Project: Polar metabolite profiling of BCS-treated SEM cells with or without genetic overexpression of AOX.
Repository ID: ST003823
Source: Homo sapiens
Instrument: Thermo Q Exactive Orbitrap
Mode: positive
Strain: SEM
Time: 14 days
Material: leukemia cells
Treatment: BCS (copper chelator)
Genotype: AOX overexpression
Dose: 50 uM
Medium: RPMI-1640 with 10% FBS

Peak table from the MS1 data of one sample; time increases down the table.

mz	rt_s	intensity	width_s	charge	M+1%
698.965	735	3.5e4	8	-	-
709.928	736	3.4e5	44	-	-
710.357	736	1.3e5	38	-	-
993.900	736	1.1e5	28	-	-
710.500	736	8.6e4	15	-	-
194.084	736	8.4e4	35	-	-
256.029	736	7.5e4	14	-	-
439.937	736	6.7e4	20	-	-
236.998	736	6.7e4	14	-	-
455.022	736	5.4e4	14	-	-
230.989	736	4.0e4	11	-	-
215.016	738	4.2e5	12	1	7
706.362	738	1.0e5	54	-	-
823.589	738	9.4e4	17	2	57
705.932	738	9.4e4	28	-	-
416.984	738	6.8e4	35	-	-
435.977	738	5.1e4	14	-	-
286.052	738	3.8e4	8	-	-
234.076	739	1.9e5	26	-	-
993.499	739	1.3e5	21	-	-
827.749	739	7.9e4	24	-	-
191.127	739	7.2e4	474	-	-
341.001	739	6.3e4	17	-	-
322.991	739	5.9e4	17	-	-
322.032	739	4.8e4	24	-	-
308.090	739	4.0e4	58	-	-
176.139	741	1.4e5	17	-	-
259.938	741	8.7e4	21	-	-
483.971	741	7.8e4	21	-	-
499.949	741	6.1e4	23	-	-
240.142	741	5.2e4	145	-	-
232.042	741	4.2e4	18	-	-
384.965	741	3.8e4	21	-	-
154.086	741	3.6e4	156	-	-
828.417	742	1.8e5	32	-	-
345.048	742	1.7e5	20	1	21
304.022	742	1.6e5	18	1	20
270.147	742	1.2e5	15	-	-
271.005	742	9.8e4	11	-	-
606.082	742	8.7e4	12	-	-
823.422	742	6.6e4	20	3	121
823.923	742	6.5e4	26	-	-
706.505	742	6.0e4	31	-	-
210.100	742	5.4e4	24	-	-
266.050	742	4.6e4	11	-	-
362.983	742	3.7e4	12	-	-
243.964	744	5.3e5	23	1	7
319.999	744	1.7e5	21	1	15
284.990	744	1.3e5	21	-	-
993.299	744	1.3e5	23	1	32
994.101	744	8.9e4	14	-	-
278.973	744	8.4e4	21	-	-
383.020	744	7.7e4	17	-	-
286.979	744	6.2e4	11	-	-
988.307	744	6.0e4	37	-	-
706.648	744	4.3e4	15	-	-
905.912	744	3.6e4	14	-	-
477.966	744	3.6e4	15	-	-
828.084	745	2.6e5	26	-	-
993.700	745	1.4e5	26	-	-
361.038	745	8.3e4	18	-	-
292.987	745	6.1e4	12	-	-
188.128	745	4.4e4	462	-	-
988.106	745	4.3e4	38	-	-
313.174	745	3.6e4	115	-	-
830.751	745	3.6e4	31	-	-
830.502	747	6.6e4	31	-	-
527.941	747	5.7e4	20	-	-
507.960	747	4.8e4	17	-	-
993.098	747	4.0e4	40	-	-
505.957	748	3.0e5	18	-	-
189.159	748	2.5e5	17	1	12
827.916	748	1.6e5	34	3	186
828.752	748	6.4e4	26	-	-
378.064	748	4.9e4	17	-	-
987.905	748	4.0e4	44	-	-
250.050	750	3.5e4	26	-	-
709.784	751	2.2e5	71	-	-
546.987	751	4.5e4	17	-	-
112.050	751	4.5e4	28	-	-
306.092	753	3.6e5	11	1	10
328.073	753	2.7e5	11	1	12
263.086	753	7.6e4	11	-	-
464.938	753	7.3e4	26	-	-
70.065	753	5.0e4	22	-	-
710.643	753	5.0e4	37	-	-
344.047	753	5.0e4	11	-	-
115.086	754	2.0e5	17	-	-
218.987	754	6.2e4	12	-	-
296.044	754	3.9e4	87	-	-
370.096	756	4.6e4	11	-	-
402.085	757	7.6e4	14	-	-
407.041	757	5.8e4	12	-	-
164.128	759	3.6e4	74	-	-
221.003	761	5.1e4	91	-	-
407.983	761	4.2e4	31	-	-
536.006	762	3.9e4	17	-	-
830.419	762	3.8e4	18	-	-
369.247	764	1.3e5	20	1	19
424.100	767	9.0e4	11	-	-
584.135	768	5.2e4	26	-	-
618.318	768	3.9e4	17	-	-
621.187	773	4.9e4	23	-	-
161.128	774	4.4e5	19	1	8
144.102	774	1.8e5	20	-	-
190.049	778	6.2e4	462	-	-
545.964	785	1.7e5	20	1	29
563.973	785	7.4e4	22	1	27
598.066	785	4.9e4	9	-	-
175.144	785	4.3e4	28	-	-
523.997	787	6.0e5	19	1	15
586.991	787	8.0e4	17	-	-
405.007	787	5.8e4	12	-	-
368.080	787	4.1e4	14	-	-
567.944	787	4.0e4	23	-	-
562.990	787	3.7e4	22	-	-
152.056	788	5.6e4	40	-	-
545.982	790	4.2e4	11	-	-
621.564	790	4.0e4	12	-	-
366.064	793	5.0e4	16	-	-
830.501	795	3.6e4	17	-	-
705.933	795	3.6e4	22	-	-
101.071	798	3.9e5	60	1	5
827.749	801	3.9e4	11	-	-
127.061	807	6.8e4	135	-	-
100.087	809	1.1e5	51	-	-
988.520	812	4.1e4	16	-	-
988.582	813	6.0e4	9	-	-
988.699	818	6.7e4	25	-	-
199.091	821	8.8e4	22	-	-
347.070	821	6.7e4	12	-	-
177.108	821	5.2e4	14	-	-
84.080	821	4.5e4	22	-	-
154.123	823	2.4e5	15	-	-
136.100	823	1.2e5	17	-	-
154.130	823	5.5e4	19	-	-
246.180	824	1.7e5	15	-	-
90.094	824	9.4e4	15	-	-
137.116	824	8.9e4	17	-	-
366.038	826	3.3e5	12	1	14
476.194	826	1.3e5	9	-	-
687.103	826	9.2e4	9	-	-
388.020	826	8.8e4	14	-	-
382.013	826	5.3e4	14	-	-
407.052	826	4.7e4	12	-	-
422.034	826	3.4e4	11	-	-
360.031	827	5.7e5	9	1	13
304.065	827	5.4e5	11	1	11
367.132	827	5.0e5	9	1	11
665.124	827	4.3e5	9	1	23
276.070	827	1.5e5	12	-	-
286.054	827	1.4e5	11	-	-
194.044	827	9.0e4	12	-	-
212.055	827	8.2e4	9	-	-
385.071	827	7.0e4	12	-	-
555.142	827	5.7e4	8	-	-
401.047	827	5.2e4	12	-	-
464.002	827	3.8e4	11	-	-
258.060	829	7.5e4	12	-	-
857.260	833	5.2e4	20	-	-
779.602	838	6.3e4	20	-	-
779.692	840	6.1e4	36	-	-
70.065	844	1.2e5	8	-	-
185.118	844	8.7e4	9	-	-
714.469	844	5.6e4	23	2	104
857.360	844	4.2e4	29	-	-
293.195	846	4.1e4	452	-	-
714.553	847	1.1e5	6	-	-
779.419	847	1.0e5	14	-	-
714.719	847	8.7e4	23	-	-
857.560	847	5.6e4	20	-	-
175.131	847	5.1e4	20	-	-
82.013	847	3.9e4	322	-	-
175.126	849	2.0e5	17	-	-
366.064	849	5.6e4	17	-	-
993.699	849	4.9e4	9	-	-
238.114	849	4.5e4	22	-	-
175.105	849	4.4e4	11	-	-
175.110	850	2.1e5	14	-	-
70.065	850	1.5e5	6	-	-
185.118	850	1.4e5	11	-	-
175.125	850	1.4e5	22	-	-
175.108	850	9.2e4	14	-	-
75.075	850	7.3e4	9	-	-
857.761	850	5.5e4	6	-	-
179.090	850	5.2e4	20	-	-
184.130	852	2.4e5	22	-	-
130.097	852	1.9e5	20	-	-
714.636	852	1.4e5	28	-	-
185.135	852	1.2e5	22	-	-
779.510	852	9.4e4	12	-	-
714.804	852	8.3e4	31	-	-
187.131	852	7.1e4	22	-	-
253.096	852	5.1e4	22	-	-
235.056	852	3.7e4	14	-	-
97.076	852	3.6e4	306	-	-
176.116	853	4.5e5	22	1	8
197.100	853	3.8e5	18	-	-
158.092	853	2.6e5	20	-	-
218.186	853	1.9e5	56	1	14
